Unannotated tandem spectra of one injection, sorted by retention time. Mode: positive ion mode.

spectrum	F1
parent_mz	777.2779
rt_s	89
MZ | Height
:--- | :---
149.061 | 58
163.063 | 36
177.052 | 73
177.086 | 24
181.088 | 65
191.072 | 28
209.080 | 658
210.084 | 67
227.091 | 999
228.094 | 107
END

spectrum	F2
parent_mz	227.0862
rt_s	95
MZ | Height
:--- | :---
77.037 | 171
79.054 | 108
81.070 | 122
91.054 | 243
93.069 | 414
103.056 | 199
107.047 | 108
121.064 | 999
131.053 | 124
149.060 | 508
END

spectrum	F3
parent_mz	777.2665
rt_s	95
MZ | Height
:--- | :---
149.060 | 57
163.060 | 65
177.053 | 67
181.084 | 40
209.081 | 665
210.081 | 97
227.092 | 999
228.094 | 104
229.100 | 40
371.132 | 41
END

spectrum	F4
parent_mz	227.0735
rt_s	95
MZ | Height
:--- | :---
77.039 | 260
81.033 | 96
81.071 | 156
91.055 | 289
93.069 | 370
103.054 | 181
105.071 | 91
121.065 | 999
131.054 | 111
149.059 | 433
END

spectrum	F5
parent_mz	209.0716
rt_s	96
MZ | Height
:--- | :---
77.039 | 409
81.070 | 152
91.054 | 320
93.069 | 640
103.055 | 346
121.065 | 999
131.048 | 200
131.075 | 74
149.059 | 507
177.052 | 100
END

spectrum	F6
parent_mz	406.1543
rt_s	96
MZ | Height
:--- | :---
121.063 | 159
149.059 | 999
159.046 | 168
177.053 | 763
178.057 | 150
181.086 | 202
191.069 | 242
209.079 | 795
210.077 | 177
227.094 | 227
END

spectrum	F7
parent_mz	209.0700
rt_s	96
MZ | Height
:--- | :---
77.038 | 320
79.052 | 98
81.031 | 97
81.071 | 118
91.054 | 276
93.071 | 353
103.059 | 128
105.069 | 95
121.064 | 999
149.061 | 339
END

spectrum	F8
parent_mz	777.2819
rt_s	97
MZ | Height
:--- | :---
149.057 | 56
177.052 | 71
181.088 | 65
191.072 | 45
209.081 | 684
210.084 | 97
227.091 | 999
228.095 | 149
229.115 | 41
325.111 | 36
END

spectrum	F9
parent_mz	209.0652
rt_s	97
MZ | Height
:--- | :---
77.039 | 384
81.033 | 88
81.070 | 94
91.055 | 458
93.069 | 528
103.052 | 261
105.067 | 101
121.065 | 999
131.047 | 145
149.062 | 285
END

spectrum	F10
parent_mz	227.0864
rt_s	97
MZ | Height
:--- | :---
77.039 | 154
79.057 | 75
81.068 | 86
91.053 | 262
93.070 | 419
103.053 | 165
107.048 | 78
121.065 | 999
131.050 | 133
149.060 | 525
END

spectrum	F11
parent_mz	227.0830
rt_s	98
MZ | Height
:--- | :---
77.037 | 173
79.055 | 128
81.069 | 77
91.054 | 306
93.070 | 302
103.054 | 166
107.048 | 78
121.065 | 999
122.069 | 78
149.060 | 356
END

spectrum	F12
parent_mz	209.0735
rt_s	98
MZ | Height
:--- | :---
77.037 | 289
79.052 | 111
81.070 | 142
91.056 | 385
93.069 | 380
103.054 | 272
121.064 | 999
122.065 | 133
131.047 | 139
149.061 | 469
END

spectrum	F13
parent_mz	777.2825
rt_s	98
MZ | Height
:--- | :---
149.060 | 66
163.059 | 26
177.053 | 66
181.088 | 31
209.080 | 611
210.083 | 85
227.092 | 999
228.096 | 126
229.107 | 45
353.144 | 21
END

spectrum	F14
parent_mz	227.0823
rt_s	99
MZ | Height
:--- | :---
77.038 | 197
79.054 | 121
81.070 | 122
91.053 | 375
93.070 | 344
103.055 | 159
105.068 | 86
121.065 | 999
122.069 | 88
149.059 | 470
END

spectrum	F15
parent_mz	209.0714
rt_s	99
MZ | Height
:--- | :---
77.039 | 132
79.053 | 125
91.054 | 293
92.060 | 85
93.069 | 372
103.053 | 236
105.042 | 106
121.064 | 999
131.051 | 133
149.062 | 311
END

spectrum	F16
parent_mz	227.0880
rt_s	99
MZ | Height
:--- | :---
77.038 | 171
81.070 | 165
91.054 | 389
93.071 | 431
103.055 | 200
105.067 | 106
121.065 | 999
131.049 | 197
149.059 | 463
159.045 | 110
END

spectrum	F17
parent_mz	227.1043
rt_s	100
MZ | Height
:--- | :---
77.038 | 122
79.053 | 132
81.070 | 68
91.056 | 115
93.069 | 393
103.054 | 171
105.071 | 87
121.064 | 999
131.049 | 64
149.059 | 396
END

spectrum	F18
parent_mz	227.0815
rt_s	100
MZ | Height
:--- | :---
77.037 | 166
81.071 | 122
91.053 | 229
93.070 | 346
103.056 | 186
105.074 | 100
107.048 | 88
121.064 | 999
131.047 | 112
149.060 | 454
END

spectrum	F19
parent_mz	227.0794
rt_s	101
MZ | Height
:--- | :---
77.038 | 192
79.053 | 116
81.069 | 105
91.055 | 269
93.071 | 384
103.053 | 185
105.070 | 80
121.065 | 999
131.049 | 181
149.059 | 468
END

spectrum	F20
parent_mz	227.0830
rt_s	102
MZ | Height
:--- | :---
77.038 | 267
81.069 | 185
91.055 | 432
93.070 | 645
103.055 | 202
121.066 | 999
122.067 | 131
131.050 | 191
149.060 | 612
159.046 | 114
END

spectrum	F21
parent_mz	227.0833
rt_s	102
MZ | Height
:--- | :---
77.038 | 199
81.070 | 144
91.056 | 231
93.070 | 388
94.072 | 83
103.054 | 177
121.065 | 999
131.050 | 82
149.060 | 466
150.076 | 69
END

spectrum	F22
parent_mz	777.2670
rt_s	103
MZ | Height
:--- | :---
149.061 | 30
177.055 | 43
181.085 | 38
191.068 | 43
209.080 | 517
210.085 | 71
211.083 | 19
227.091 | 999
228.094 | 119
371.134 | 26
END

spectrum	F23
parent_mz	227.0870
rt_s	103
MZ | Height
:--- | :---
77.040 | 97
81.069 | 96
91.055 | 386
93.070 | 404
103.053 | 174
121.064 | 999
122.069 | 114
131.048 | 102
149.059 | 520
159.042 | 125
END

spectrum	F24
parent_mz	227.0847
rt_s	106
MZ | Height
:--- | :---
77.039 | 212
81.070 | 86
91.056 | 216
93.070 | 438
103.054 | 187
107.049 | 83
121.064 | 999
122.065 | 82
131.051 | 116
149.059 | 508
END

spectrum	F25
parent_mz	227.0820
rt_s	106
MZ | Height
:--- | :---
77.038 | 220
81.071 | 127
91.057 | 262
93.070 | 411
103.052 | 229
105.066 | 137
121.066 | 999
122.069 | 98
149.060 | 492
159.045 | 108
END

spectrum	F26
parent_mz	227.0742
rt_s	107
MZ | Height
:--- | :---
77.037 | 214
79.055 | 111
81.071 | 130
91.053 | 337
93.070 | 461
103.054 | 157
121.066 | 999
122.067 | 139
131.049 | 162
149.059 | 560
END

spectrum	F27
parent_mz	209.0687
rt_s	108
MZ | Height
:--- | :---
77.039 | 322
79.053 | 220
81.067 | 167
91.053 | 587
93.069 | 543
103.055 | 300
107.047 | 117
121.063 | 999
131.050 | 134
149.060 | 412
END

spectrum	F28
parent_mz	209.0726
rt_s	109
MZ | Height
:--- | :---
77.039 | 281
79.052 | 139
91.055 | 190
93.070 | 393
103.054 | 261
105.070 | 100
121.065 | 999
131.052 | 93
149.059 | 277
150.062 | 74
END

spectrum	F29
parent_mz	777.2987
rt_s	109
MZ | Height
:--- | :---
149.061 | 64
177.053 | 77
181.088 | 60
209.081 | 673
210.082 | 84
227.091 | 999
228.096 | 103
229.106 | 26
325.118 | 32
371.132 | 28
END

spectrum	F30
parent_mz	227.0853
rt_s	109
MZ | Height
:--- | :---
77.040 | 163
79.053 | 95
91.055 | 241
93.071 | 314
103.054 | 134
105.068 | 92
121.064 | 999
122.070 | 99
149.060 | 564
177.056 | 104
END

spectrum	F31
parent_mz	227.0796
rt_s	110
MZ | Height
:--- | :---
77.038 | 128
79.055 | 84
81.068 | 107
91.054 | 175
93.070 | 323
103.055 | 121
121.066 | 999
122.068 | 86
131.050 | 89
149.058 | 321
END

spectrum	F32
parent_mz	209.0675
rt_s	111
MZ | Height
:--- | :---
77.039 | 256
79.053 | 172
91.054 | 369
93.070 | 475
103.053 | 339
121.064 | 999
122.068 | 128
131.046 | 168
149.063 | 240
159.040 | 186
END

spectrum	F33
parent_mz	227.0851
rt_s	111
MZ | Height
:--- | :---
77.040 | 283
81.069 | 126
91.055 | 268
93.070 | 348
103.053 | 185
107.048 | 90
121.064 | 999
131.049 | 62
149.059 | 457
159.040 | 79
END

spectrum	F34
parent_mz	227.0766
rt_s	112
MZ | Height
:--- | :---
77.037 | 153
81.071 | 99
91.055 | 141
93.071 | 291
103.054 | 217
121.065 | 999
122.068 | 90
131.049 | 131
149.060 | 374
159.043 | 84
END

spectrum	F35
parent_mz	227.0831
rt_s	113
MZ | Height
:--- | :---
77.038 | 215
79.052 | 116
81.070 | 117
91.055 | 303
93.070 | 329
103.053 | 226
105.069 | 94
121.065 | 999
131.049 | 96
149.059 | 383
END

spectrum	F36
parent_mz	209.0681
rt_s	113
MZ | Height
:--- | :---
77.039 | 339
79.056 | 137
81.067 | 129
91.054 | 324
93.070 | 393
103.053 | 439
105.068 | 86
121.064 | 999
122.065 | 95
149.061 | 425
END

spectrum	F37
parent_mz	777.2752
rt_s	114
MZ | Height
:--- | :---
149.062 | 51
177.057 | 52
181.084 | 46
191.073 | 37
209.081 | 692
210.084 | 96
227.092 | 999
228.094 | 103
229.104 | 51
371.131 | 40
END

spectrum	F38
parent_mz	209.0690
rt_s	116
MZ | Height
:--- | :---
77.038 | 298
79.055 | 115
81.070 | 112
91.056 | 317
93.069 | 601
103.053 | 251
121.065 | 999
131.049 | 119
132.059 | 104
149.060 | 272
END

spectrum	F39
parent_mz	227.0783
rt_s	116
MZ | Height
:--- | :---
77.039 | 119
79.054 | 162
81.069 | 107
91.054 | 232
93.070 | 342
103.055 | 202
121.065 | 999
122.068 | 94
131.050 | 144
149.061 | 695
END

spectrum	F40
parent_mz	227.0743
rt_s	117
MZ | Height
:--- | :---
77.038 | 129
79.054 | 67
81.069 | 125
91.054 | 193
93.070 | 212
103.053 | 71
121.065 | 999
122.067 | 84
131.049 | 81
149.060 | 351
END

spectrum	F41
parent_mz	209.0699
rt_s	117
MZ | Height
:--- | :---
77.040 | 223
79.053 | 145
81.069 | 121
91.056 | 298
92.057 | 94
93.071 | 374
103.055 | 386
121.065 | 999
131.052 | 134
149.062 | 380
END

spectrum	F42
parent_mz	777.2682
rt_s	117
MZ | Height
:--- | :---
149.057 | 69
163.056 | 44
177.056 | 58
181.090 | 39
191.072 | 52
209.081 | 685
210.081 | 101
227.090 | 999
228.094 | 142
229.106 | 37
END

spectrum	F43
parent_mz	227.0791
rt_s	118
MZ | Height
:--- | :---
77.040 | 117
81.072 | 86
91.055 | 285
93.069 | 336
103.053 | 140
121.064 | 999
131.047 | 179
149.060 | 371
150.063 | 77
159.043 | 96
END

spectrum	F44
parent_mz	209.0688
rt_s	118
MZ | Height
:--- | :---
77.038 | 438
79.056 | 140
81.032 | 143
91.054 | 355
93.072 | 395
103.055 | 327
105.043 | 108
121.065 | 999
131.047 | 175
149.060 | 463
END

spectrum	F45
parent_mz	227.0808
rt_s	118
MZ | Height
:--- | :---
77.038 | 167
81.034 | 95
81.069 | 112
91.054 | 297
93.071 | 312
103.056 | 119
121.065 | 999
122.067 | 110
131.050 | 117
149.060 | 339
END

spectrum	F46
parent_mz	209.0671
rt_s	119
MZ | Height
:--- | :---
77.038 | 493
79.056 | 109
81.080 | 86
91.055 | 298
93.069 | 616
103.055 | 325
121.063 | 999
131.049 | 147
132.046 | 83
149.061 | 391
END

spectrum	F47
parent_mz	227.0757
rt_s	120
MZ | Height
:--- | :---
77.039 | 138
81.071 | 105
91.055 | 181
93.071 | 239
103.054 | 134
121.065 | 999
122.068 | 82
131.050 | 67
149.058 | 413
159.043 | 80
END

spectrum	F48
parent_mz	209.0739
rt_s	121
MZ | Height
:--- | :---
77.037 | 529
79.056 | 131
81.032 | 90
81.070 | 118
91.053 | 476
93.071 | 298
103.055 | 282
121.064 | 999
131.049 | 171
149.060 | 376
END

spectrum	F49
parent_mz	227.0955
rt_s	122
MZ | Height
:--- | :---
77.037 | 203
81.070 | 175
91.055 | 261
93.070 | 441
103.054 | 162
105.068 | 110
121.065 | 999
131.050 | 216
149.060 | 467
150.063 | 110
END

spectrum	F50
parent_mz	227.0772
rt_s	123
MZ | Height
:--- | :---
77.039 | 198
81.070 | 98
91.055 | 298
93.071 | 370
103.055 | 302
105.069 | 89
121.064 | 999
131.048 | 164
149.059 | 630
150.060 | 93
END

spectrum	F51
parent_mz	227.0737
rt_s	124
MZ | Height
:--- | :---
77.039 | 234
79.054 | 152
81.035 | 130
91.054 | 356
93.071 | 323
103.053 | 181
105.069 | 89
121.064 | 999
131.048 | 131
149.060 | 602
END

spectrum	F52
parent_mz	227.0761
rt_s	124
MZ | Height
:--- | :---
77.041 | 146
79.053 | 78
81.032 | 115
91.056 | 246
93.071 | 380
103.054 | 205
121.065 | 999
122.071 | 86
131.050 | 151
149.060 | 437
END

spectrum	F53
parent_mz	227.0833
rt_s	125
MZ | Height
:--- | :---
77.039 | 217
79.054 | 78
81.070 | 170
91.055 | 275
93.071 | 346
103.055 | 159
121.065 | 999
122.070 | 102
131.053 | 85
149.059 | 467
END

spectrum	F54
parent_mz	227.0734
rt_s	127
MZ | Height
:--- | :---
77.039 | 236
79.057 | 83
91.056 | 177
93.070 | 414
103.056 | 176
121.065 | 999
122.068 | 77
131.048 | 153
149.061 | 384
159.046 | 87
END

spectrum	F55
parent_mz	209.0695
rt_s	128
MZ | Height
:--- | :---
77.039 | 124
79.054 | 204
81.069 | 126
91.055 | 344
93.069 | 531
103.056 | 339
121.066 | 999
131.046 | 162
149.057 | 298
159.037 | 71
END

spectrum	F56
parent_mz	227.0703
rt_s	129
MZ | Height
:--- | :---
77.039 | 197
79.054 | 102
81.068 | 101
91.055 | 326
93.070 | 485
103.056 | 154
121.065 | 999
131.047 | 100
149.060 | 505
159.042 | 120
END

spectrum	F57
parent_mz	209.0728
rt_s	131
MZ | Height
:--- | :---
77.040 | 252
79.055 | 111
91.054 | 260
93.070 | 421
103.053 | 255
120.057 | 109
121.064 | 999
122.067 | 112
131.048 | 158
149.061 | 424
END

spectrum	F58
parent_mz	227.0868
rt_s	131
MZ | Height
:--- | :---
77.037 | 229
81.073 | 103
91.055 | 192
93.070 | 468
103.055 | 164
105.067 | 112
121.064 | 999
122.072 | 83
131.051 | 119
149.061 | 366
END

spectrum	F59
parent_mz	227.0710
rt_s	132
MZ | Height
:--- | :---
77.038 | 135
81.069 | 157
91.053 | 257
93.068 | 357
103.055 | 160
105.064 | 101
121.065 | 999
122.068 | 124
132.054 | 69
149.059 | 515
END

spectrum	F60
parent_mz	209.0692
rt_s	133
MZ | Height
:--- | :---
77.041 | 294
79.057 | 218
81.071 | 103
91.055 | 497
93.070 | 378
103.057 | 262
105.043 | 109
121.063 | 999
131.048 | 119
149.059 | 379
END

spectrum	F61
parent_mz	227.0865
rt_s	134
MZ | Height
:--- | :---
77.037 | 175
79.055 | 100
81.073 | 200
91.055 | 166
93.071 | 387
103.055 | 187
121.063 | 999
122.068 | 123
131.049 | 188
149.060 | 361
END

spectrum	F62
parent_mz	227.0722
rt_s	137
MZ | Height
:--- | :---
77.038 | 124
81.070 | 89
91.055 | 276
93.070 | 463
103.052 | 117
121.065 | 999
122.068 | 73
131.047 | 154
149.059 | 392
159.041 | 73
END

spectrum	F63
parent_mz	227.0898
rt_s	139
MZ | Height
:--- | :---
77.039 | 212
81.073 | 147
91.053 | 225
93.069 | 480
103.054 | 228
105.072 | 145
121.064 | 999
122.066 | 140
131.048 | 169
149.059 | 507
END

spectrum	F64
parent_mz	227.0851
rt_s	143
MZ | Height
:--- | :---
77.040 | 143
79.054 | 128
81.070 | 131
91.055 | 272
93.069 | 283
103.055 | 258
105.068 | 126
121.065 | 999
122.068 | 107
149.060 | 425
END

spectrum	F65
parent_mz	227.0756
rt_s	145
MZ | Height
:--- | :---
77.038 | 232
81.070 | 122
91.052 | 170
93.069 | 370
103.054 | 139
105.070 | 157
121.065 | 999
122.069 | 147
131.054 | 121
149.059 | 326
END

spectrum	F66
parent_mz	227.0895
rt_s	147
MZ | Height
:--- | :---
77.039 | 180
79.056 | 111
81.033 | 100
81.069 | 201
91.054 | 274
93.070 | 497
103.053 | 175
121.065 | 999
122.067 | 111
149.061 | 505
END

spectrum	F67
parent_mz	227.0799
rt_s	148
MZ | Height
:--- | :---
77.037 | 214
79.052 | 138
81.068 | 288
91.055 | 173
93.070 | 393
103.055 | 241
121.064 | 999
122.066 | 105
131.051 | 120
149.059 | 566
END

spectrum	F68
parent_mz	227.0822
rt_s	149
MZ | Height
:--- | :---
77.037 | 207
81.032 | 120
81.069 | 244
91.053 | 148
93.070 | 343
103.056 | 224
121.065 | 999
122.068 | 89
131.046 | 138
149.060 | 451
END

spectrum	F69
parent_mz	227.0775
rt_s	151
MZ | Height
:--- | :---
77.038 | 182
79.051 | 118
81.070 | 223
91.054 | 346
93.071 | 331
103.054 | 155
121.064 | 999
122.070 | 86
131.048 | 113
149.059 | 456
END

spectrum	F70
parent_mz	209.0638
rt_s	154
MZ | Height
:--- | :---
77.039 | 264
79.054 | 155
91.054 | 346
93.070 | 414
103.054 | 243
121.064 | 999
122.069 | 143
131.051 | 146
149.061 | 266
150.065 | 128
END

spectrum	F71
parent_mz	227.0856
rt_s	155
MZ | Height
:--- | :---
81.069 | 158
91.054 | 457
93.071 | 373
103.056 | 183
105.071 | 89
121.065 | 999
122.069 | 178
131.052 | 97
149.060 | 518
159.048 | 101
END

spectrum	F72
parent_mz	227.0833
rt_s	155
MZ | Height
:--- | :---
77.038 | 340
81.032 | 92
81.070 | 162
91.054 | 273
93.069 | 536
103.055 | 158
121.065 | 999
122.070 | 154
131.049 | 155
149.060 | 470
END

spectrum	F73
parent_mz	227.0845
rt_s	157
MZ | Height
:--- | :---
77.038 | 245
79.054 | 132
81.070 | 110
91.054 | 318
93.071 | 450
103.057 | 139
121.066 | 999
122.068 | 116
131.052 | 99
149.061 | 385
END

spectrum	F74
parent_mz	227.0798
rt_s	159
MZ | Height
:--- | :---
77.038 | 184
79.053 | 129
81.032 | 84
81.070 | 160
91.054 | 224
93.070 | 239
103.055 | 118
121.065 | 999
131.049 | 134
149.061 | 408
END

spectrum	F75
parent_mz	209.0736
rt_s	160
MZ | Height
:--- | :---
77.040 | 269
79.054 | 138
91.056 | 272
93.069 | 422
95.049 | 89
103.053 | 254
121.065 | 999
122.081 | 104
131.051 | 115
149.061 | 224
END

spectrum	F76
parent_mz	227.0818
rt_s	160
MZ | Height
:--- | :---
77.038 | 67
79.054 | 89
81.070 | 105
91.055 | 181
93.072 | 227
103.057 | 134
107.049 | 83
121.064 | 999
131.052 | 102
149.061 | 295
END

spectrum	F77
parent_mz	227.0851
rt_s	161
MZ | Height
:--- | :---
77.040 | 136
79.054 | 85
81.069 | 212
91.055 | 292
93.071 | 356
103.056 | 126
121.065 | 999
131.048 | 118
149.059 | 426
159.041 | 93
END

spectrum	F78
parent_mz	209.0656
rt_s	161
MZ | Height
:--- | :---
77.037 | 251
91.054 | 278
93.071 | 198
103.055 | 231
105.043 | 81
121.063 | 999
122.072 | 78
131.051 | 76
149.062 | 373
150.059 | 79
END

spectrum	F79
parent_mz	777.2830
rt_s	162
MZ | Height
:--- | :---
149.059 | 62
177.057 | 60
181.083 | 54
191.072 | 47
209.081 | 673
210.086 | 105
211.090 | 42
227.092 | 999
228.094 | 70
229.109 | 46
END

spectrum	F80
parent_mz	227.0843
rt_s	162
MZ | Height
:--- | :---
77.037 | 189
79.052 | 83
81.036 | 64
91.053 | 224
93.071 | 389
103.054 | 152
107.047 | 101
121.065 | 999
131.054 | 134
149.059 | 526
END

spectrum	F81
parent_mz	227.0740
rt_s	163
MZ | Height
:--- | :---
77.039 | 188
79.055 | 82
81.069 | 145
91.055 | 258
93.069 | 413
103.058 | 127
107.048 | 82
121.065 | 999
122.081 | 68
149.060 | 524
END

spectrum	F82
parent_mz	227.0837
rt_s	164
MZ | Height
:--- | :---
77.037 | 160
81.068 | 162
91.055 | 243
93.070 | 335
103.053 | 193
105.067 | 75
121.064 | 999
131.048 | 120
149.059 | 458
177.054 | 100
END

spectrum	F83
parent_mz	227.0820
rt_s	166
MZ | Height
:--- | :---
77.038 | 147
79.053 | 101
81.070 | 160
91.054 | 246
93.070 | 391
103.053 | 161
119.051 | 72
121.065 | 999
122.067 | 86
149.057 | 593
END

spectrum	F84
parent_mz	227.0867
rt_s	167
MZ | Height
:--- | :---
77.038 | 104
81.033 | 83
81.072 | 116
91.055 | 265
93.072 | 300
103.053 | 123
105.070 | 126
121.064 | 999
131.048 | 88
149.061 | 370
END

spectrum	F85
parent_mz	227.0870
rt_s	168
MZ | Height
:--- | :---
77.038 | 192
79.057 | 58
81.069 | 187
91.056 | 238
93.069 | 454
103.053 | 194
121.064 | 999
131.049 | 155
149.058 | 386
159.046 | 127
END

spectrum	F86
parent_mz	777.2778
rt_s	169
MZ | Height
:--- | :---
149.058 | 61
163.062 | 37
177.053 | 76
181.096 | 37
209.081 | 698
209.145 | 38
210.085 | 113
227.091 | 999
228.098 | 98
229.101 | 113
END

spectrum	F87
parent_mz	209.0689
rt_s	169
MZ | Height
:--- | :---
77.038 | 151
79.054 | 125
81.069 | 123
91.054 | 360
93.070 | 495
103.055 | 188
121.064 | 999
122.070 | 102
149.059 | 242
149.097 | 118
END

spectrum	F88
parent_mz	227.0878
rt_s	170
MZ | Height
:--- | :---
77.040 | 134
81.070 | 100
91.056 | 224
93.069 | 451
103.054 | 165
109.067 | 73
121.064 | 999
131.049 | 115
149.060 | 432
150.064 | 88
END

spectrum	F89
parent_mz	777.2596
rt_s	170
MZ | Height
:--- | :---
149.058 | 53
163.059 | 38
177.052 | 65
181.084 | 52
209.081 | 712
210.084 | 107
227.092 | 999
228.093 | 91
229.105 | 46
371.138 | 41
END

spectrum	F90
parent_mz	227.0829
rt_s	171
MZ | Height
:--- | :---
77.039 | 227
79.053 | 128
81.069 | 157
91.055 | 252
93.070 | 283
103.055 | 136
121.065 | 999
122.068 | 124
131.047 | 178
149.059 | 441
END

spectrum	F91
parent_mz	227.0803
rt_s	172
MZ | Height
:--- | :---
77.039 | 216
81.071 | 172
91.054 | 300
93.070 | 394
103.054 | 161
107.048 | 77
121.065 | 999
122.069 | 86
149.062 | 470
159.045 | 95
END

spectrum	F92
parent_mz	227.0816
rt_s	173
MZ | Height
:--- | :---
77.038 | 167
81.069 | 151
91.054 | 242
93.072 | 357
103.055 | 151
121.064 | 999
122.066 | 107
131.047 | 106
149.062 | 276
150.063 | 73
END

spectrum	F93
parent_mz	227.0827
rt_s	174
MZ | Height
:--- | :---
77.038 | 216
79.054 | 98
91.053 | 254
91.077 | 104
93.069 | 266
103.053 | 187
105.067 | 107
121.064 | 999
122.067 | 102
149.058 | 459
END

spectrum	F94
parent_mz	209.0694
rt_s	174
MZ | Height
:--- | :---
77.040 | 341
79.054 | 82
81.034 | 122
91.054 | 360
93.069 | 358
103.056 | 219
121.064 | 999
131.052 | 107
149.062 | 267
163.080 | 68
END

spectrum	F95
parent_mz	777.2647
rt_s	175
MZ | Height
:--- | :---
149.063 | 63
177.058 | 65
181.081 | 35
191.066 | 33
209.081 | 648
210.080 | 146
227.090 | 999
228.096 | 111
229.111 | 44
371.125 | 60
END

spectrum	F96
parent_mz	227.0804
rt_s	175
MZ | Height
:--- | :---
77.038 | 159
79.054 | 140
81.070 | 184
91.054 | 293
93.071 | 464
103.053 | 201
121.064 | 999
122.068 | 98
131.042 | 93
149.059 | 507
END

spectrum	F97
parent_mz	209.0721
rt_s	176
MZ | Height
:--- | :---
77.036 | 331
79.054 | 114
91.055 | 348
93.069 | 396
103.053 | 307
105.069 | 119
121.064 | 999
122.068 | 139
131.046 | 122
149.060 | 428
END

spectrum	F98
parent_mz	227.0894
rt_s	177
MZ | Height
:--- | :---
77.038 | 260
79.058 | 100
81.070 | 180
91.054 | 343
93.069 | 494
103.052 | 235
105.068 | 180
121.064 | 999
122.062 | 70
149.060 | 585
END

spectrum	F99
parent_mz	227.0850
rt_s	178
MZ | Height
:--- | :---
77.038 | 326
79.056 | 161
81.068 | 234
91.054 | 337
93.070 | 535
103.054 | 312
121.064 | 999
131.053 | 167
149.060 | 519
150.060 | 123
END

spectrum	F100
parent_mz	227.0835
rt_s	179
MZ | Height
:--- | :---
77.038 | 225
79.056 | 107
81.034 | 97
91.054 | 310
93.070 | 487
103.054 | 145
121.065 | 999
131.049 | 135
149.061 | 606
159.044 | 106
END

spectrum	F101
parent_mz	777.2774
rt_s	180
MZ | Height
:--- | :---
149.059 | 57
177.053 | 70
181.081 | 73
191.073 | 34
209.081 | 726
210.081 | 102
227.091 | 999
228.097 | 186
229.102 | 75
325.111 | 38
END

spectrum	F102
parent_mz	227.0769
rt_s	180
MZ | Height
:--- | :---
77.039 | 250
81.031 | 122
91.055 | 291
93.070 | 482
103.055 | 162
105.070 | 124
121.064 | 999
122.067 | 189
131.047 | 201
149.062 | 334
END

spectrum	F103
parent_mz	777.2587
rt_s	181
MZ | Height
:--- | :---
149.059 | 45
163.060 | 40
177.055 | 55
191.066 | 55
209.081 | 629
210.084 | 103
211.100 | 42
227.091 | 999
228.093 | 125
229.111 | 51
END

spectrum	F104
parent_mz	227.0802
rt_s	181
MZ | Height
:--- | :---
77.039 | 131
79.054 | 141
81.070 | 144
91.055 | 369
93.070 | 451
103.056 | 264
121.065 | 999
131.049 | 126
149.059 | 456
159.045 | 95
END

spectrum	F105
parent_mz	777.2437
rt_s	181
MZ | Height
:--- | :---
149.057 | 72
177.050 | 62
181.081 | 58
191.070 | 45
209.081 | 744
210.086 | 77
211.087 | 37
227.092 | 999
228.096 | 141
229.105 | 43
END

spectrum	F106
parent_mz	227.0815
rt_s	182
MZ | Height
:--- | :---
77.039 | 215
81.069 | 198
91.053 | 184
93.070 | 473
103.055 | 223
105.072 | 112
121.065 | 999
122.066 | 166
131.050 | 137
149.060 | 464
END

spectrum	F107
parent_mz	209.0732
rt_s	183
MZ | Height
:--- | :---
77.039 | 289
79.054 | 208
91.055 | 431
93.070 | 375
103.055 | 329
105.068 | 109
121.065 | 999
122.066 | 211
131.047 | 135
149.059 | 527
END

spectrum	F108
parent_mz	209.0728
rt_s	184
MZ | Height
:--- | :---
77.039 | 253
79.055 | 121
81.033 | 97
91.054 | 340
93.070 | 502
103.054 | 362
121.063 | 999
131.047 | 84
149.060 | 262
150.064 | 88
END

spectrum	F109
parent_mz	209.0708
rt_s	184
MZ | Height
:--- | :---
77.038 | 304
79.053 | 97
91.056 | 198
93.070 | 755
103.055 | 281
105.068 | 108
121.064 | 999
122.070 | 140
131.049 | 119
149.059 | 320
END

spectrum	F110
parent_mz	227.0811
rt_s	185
MZ | Height
:--- | :---
77.038 | 238
79.053 | 118
81.069 | 221
91.055 | 244
93.068 | 382
103.054 | 292
121.065 | 999
122.066 | 99
131.052 | 134
149.059 | 441
END

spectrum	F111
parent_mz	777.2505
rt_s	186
MZ | Height
:--- | :---
149.059 | 67
177.054 | 53
181.083 | 42
191.073 | 55
209.081 | 655
210.083 | 60
227.090 | 999
228.096 | 86
229.102 | 113
371.140 | 40
END

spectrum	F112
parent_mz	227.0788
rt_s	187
MZ | Height
:--- | :---
77.037 | 145
79.054 | 98
81.032 | 85
81.071 | 161
91.054 | 297
93.068 | 381
103.056 | 207
121.065 | 999
131.049 | 112
149.058 | 587
END

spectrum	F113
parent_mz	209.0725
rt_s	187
MZ | Height
:--- | :---
77.039 | 338
81.069 | 126
91.052 | 307
93.070 | 561
103.053 | 449
107.047 | 108
121.066 | 999
122.067 | 109
131.049 | 257
149.059 | 354
END

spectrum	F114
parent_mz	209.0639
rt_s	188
MZ | Height
:--- | :---
77.039 | 153
79.054 | 202
81.069 | 111
91.054 | 376
93.071 | 265
103.054 | 306
104.055 | 108
105.069 | 89
121.065 | 999
149.063 | 410
END

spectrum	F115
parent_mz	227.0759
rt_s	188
MZ | Height
:--- | :---
77.038 | 108
81.068 | 189
91.055 | 249
93.069 | 406
103.055 | 195
105.069 | 136
119.048 | 110
121.065 | 999
131.052 | 120
149.061 | 659
END

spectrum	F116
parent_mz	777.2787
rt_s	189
MZ | Height
:--- | :---
149.058 | 41
177.054 | 56
181.089 | 29
191.068 | 43
209.080 | 591
210.083 | 53
227.091 | 999
228.094 | 146
229.113 | 40
325.113 | 25
END

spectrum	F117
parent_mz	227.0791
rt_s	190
MZ | Height
:--- | :---
77.039 | 104
79.053 | 100
81.069 | 144
91.055 | 212
93.070 | 267
103.056 | 113
107.047 | 85
121.064 | 999
131.047 | 105
149.058 | 370
END

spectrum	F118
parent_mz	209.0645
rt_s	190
MZ | Height
:--- | :---
77.039 | 334
79.055 | 87
81.069 | 103
91.054 | 315
93.070 | 421
103.055 | 261
121.065 | 999
122.067 | 92
131.049 | 120
149.061 | 316
END

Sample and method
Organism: Eremophila abietina
Instrument: micrOTOF-Q II
Sample: setting: eremean; phylogenetic clade: h11; material: leaf extract
Title: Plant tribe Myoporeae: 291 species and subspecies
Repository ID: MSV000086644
